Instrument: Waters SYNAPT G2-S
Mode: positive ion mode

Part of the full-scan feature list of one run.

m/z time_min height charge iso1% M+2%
272.903 2.64 6.0e2 - - -
228.909 2.64 5.4e2 - - -
303.919 2.64 4.6e2 - - -
339.332 2.64 4.3e2 - - -
302.853 2.66 5.8e2 - - -
168.922 2.66 5.1e2 - - -
236.874 2.66 4.7e2 - - -
227.052 2.66 3.8e2 - - -
319.897 2.66 3.3e2 - - -
158.098 2.68 4.9e2 - - -
376.871 2.68 4.8e2 - - -
286.249 2.68 3.8e2 - - -
325.869 2.68 3.1e2 - - -
162.940 2.69 5.2e2 - - -
334.872 2.69 5.2e2 - - -
111.110 2.69 5.1e2 - - -
234.878 2.69 4.4e2 - - -
254.183 2.69 3.8e2 - - -
125.959 2.69 3.8e2 - - -
324.200 2.69 3.7e2 - - -
163.925 2.69 3.5e2 - - -
246.882 2.72 4.8e3 - - -
280.263 2.72 9.6e2 - - -
281.275 2.72 8.1e2 - - -
293.887 2.72 6.1e2 - - -
325.903 2.72 5.8e2 - - -
267.925 2.72 4.7e2 - - -
193.915 2.72 4.6e2 - - -
370.870 2.72 4.1e2 - - -
395.853 2.72 3.4e2 - - -
281.147 2.72 3.3e2 - - -
179.112 2.72 3.2e2 - - -
279.260 2.74 2.8e3 - - -
186.907 2.74 1.0e3 - - -
260.912 2.74 7.2e2 3 75 -
192.938 2.74 5.7e2 - - -
408.848 2.74 5.0e2 - - -
331.878 2.74 4.3e2 - - -
207.186 2.74 4.2e2 - - -
324.873 2.74 3.7e2 - - -
